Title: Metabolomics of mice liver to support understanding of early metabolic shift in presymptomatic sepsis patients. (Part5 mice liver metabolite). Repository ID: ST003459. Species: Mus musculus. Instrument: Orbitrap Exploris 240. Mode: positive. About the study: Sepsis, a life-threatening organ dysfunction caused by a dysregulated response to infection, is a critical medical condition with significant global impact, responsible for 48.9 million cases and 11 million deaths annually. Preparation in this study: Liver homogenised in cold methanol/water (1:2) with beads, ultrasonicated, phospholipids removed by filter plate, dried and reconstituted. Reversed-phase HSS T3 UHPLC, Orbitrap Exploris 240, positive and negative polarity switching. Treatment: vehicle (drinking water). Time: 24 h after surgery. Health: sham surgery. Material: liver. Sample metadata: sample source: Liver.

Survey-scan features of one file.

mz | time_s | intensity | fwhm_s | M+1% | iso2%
174.051 | 294 | 3.5e5 | 2 | - | -
74.096 | 294 | 2.9e5 | 15 | - | -
254.038 | 294 | 2.6e5 | 3 | - | -
196.097 | 294 | 2.1e5 | 3 | - | -
451.738 | 294 | 8.2e5 | 3 | 39 | -
164.057 | 294 | 7.1e5 | 4 | - | -
359.240 | 294 | 4.1e5 | 3 | - | -
320.182 | 294 | 2.0e5 | 2 | - | -
285.580 | 295 | 1.1e6 | 3 | - | -
388.238 | 295 | 5.6e5 | 3 | 43 | -
570.153 | 295 | 4.3e5 | 3 | - | -
259.161 | 295 | 3.2e5 | 3 | 35 | -
165.041 | 295 | 2.2e5 | 3 | - | -
389.239 | 295 | 2.1e5 | 3 | - | -
323.193 | 295 | 2.1e5 | 3 | - | -
260.197 | 296 | 1.7e6 | 3 | 12 | -
154.050 | 296 | 9.5e5 | 3 | - | -
175.048 | 296 | 4.9e5 | 3 | - | -
168.065 | 296 | 2.9e5 | 3 | - | -
238.144 | 296 | 2.8e5 | 14 | - | -
489.248 | 296 | 2.8e5 | 3 | - | -
253.118 | 297 | 1.2e6 | 3 | 13 | -
270.156 | 297 | 4.1e5 | 3 | - | -
582.336 | 297 | 3.6e5 | 3 | 30 | -
311.665 | 297 | 3.3e5 | 3 | - | -
430.241 | 297 | 3.1e5 | 3 | - | -
383.704 | 297 | 2.8e5 | 3 | 39 | -
487.262 | 297 | 1.8e5 | 2 | - | -
320.170 | 297 | 6.5e5 | 3 | - | -
176.092 | 298 | 3.1e5 | 3 | - | -
301.133 | 298 | 2.1e5 | 2 | - | -
482.236 | 299 | 1.4e6 | 3 | 24 | -
667.358 | 299 | 9.7e5 | 3 | 71 | -
384.704 | 299 | 8.5e5 | 3 | 37 | -
463.548 | 299 | 1.7e5 | 3 | 58 | -
240.650 | 299 | 1.7e5 | 3 | - | -
385.129 | 299 | 5.2e5 | 3 | - | -
478.108 | 299 | 4.1e5 | 3 | - | -
154.086 | 299 | 3.1e5 | 3 | - | -
136.076 | 299 | 2.1e5 | 3 | - | -
139.050 | 300 | 1.3e6 | 3 | - | -
161.032 | 300 | 4.8e5 | 3 | - | -
140.034 | 300 | 3.5e5 | 3 | - | -
244.129 | 300 | 3.4e5 | 3 | - | -
291.119 | 300 | 3.4e5 | 3 | - | -
225.121 | 300 | 2.4e5 | 3 | - | -
273.108 | 300 | 2.3e5 | 3 | - | -
246.145 | 301 | 1.3e6 | 3 | - | -
268.127 | 301 | 5.1e5 | 3 | - | -
263.124 | 301 | 3.9e5 | 3 | - | -
157.097 | 301 | 1.9e5 | 3 | - | -
453.123 | 301 | 1.7e6 | 2 | - | -
436.272 | 301 | 8.2e5 | 3 | 46 | -
400.261 | 301 | 3.5e5 | 3 | 44 | -
437.251 | 301 | 2.7e5 | 3 | - | -
406.712 | 301 | 2.7e5 | 2 | - | -
340.198 | 301 | 2.2e5 | 3 | - | -
515.192 | 302 | 1.7e6 | 3 | 20 | -
253.505 | 302 | 1.4e6 | 3 | 41 | -
387.271 | 302 | 4.9e5 | 3 | - | -
514.226 | 302 | 3.3e5 | 2 | - | -
374.719 | 302 | 3.0e5 | 2 | 44 | -
699.222 | 302 | 2.5e5 | 2 | - | -
359.265 | 302 | 2.4e5 | 3 | - | -
317.182 | 302 | 2.0e5 | 3 | - | -
257.113 | 302 | 1.9e5 | 3 | - | -
575.125 | 303 | 1.5e6 | 3 | 23 | -
276.144 | 303 | 1.3e6 | 3 | 12 | -
446.272 | 303 | 1.1e6 | 3 | 18 | -
459.267 | 303 | 9.7e5 | 3 | - | -
359.240 | 303 | 8.9e5 | 3 | - | -
138.043 | 303 | 7.2e5 | 3 | - | -
369.013 | 303 | 6.0e5 | 3 | 15 | -
471.220 | 303 | 5.6e5 | 3 | 20 | -
153.066 | 303 | 5.3e5 | 3 | - | -
444.229 | 303 | 3.8e5 | 3 | 47 | -
97.076 | 303 | 2.7e5 | 21 | - | -
365.149 | 303 | 2.3e5 | 3 | - | -
389.240 | 303 | 2.0e5 | 3 | - | -
310.176 | 303 | 1.1e6 | 8 | 19 | -
416.287 | 303 | 4.2e5 | 3 | - | -
117.070 | 303 | 4.0e5 | 3 | - | -
409.219 | 303 | 3.7e5 | 3 | - | -
313.126 | 303 | 3.0e5 | 4 | - | -
388.255 | 303 | 2.0e5 | 4 | - | -
417.246 | 304 | 5.6e5 | 4 | 17 | -
258.145 | 304 | 5.3e5 | 4 | - | -
217.118 | 304 | 4.5e5 | 3 | - | -
599.090 | 304 | 3.7e5 | 4 | 29 | 50
375.235 | 304 | 1.9e5 | 2 | - | -
274.176 | 305 | 9.2e5 | 4 | 11 | -
542.623 | 305 | 5.0e5 | 3 | 74 | -
430.223 | 305 | 4.5e5 | 3 | - | -
345.224 | 305 | 3.9e5 | 3 | - | -
316.187 | 305 | 2.8e5 | 3 | - | -
201.123 | 305 | 2.4e5 | 5 | - | -
542.257 | 305 | 2.2e5 | 3 | - | -
501.267 | 305 | 2.0e5 | 3 | - | -
515.793 | 305 | 2.0e5 | 3 | 44 | -
479.256 | 305 | 1.8e5 | 3 | - | -
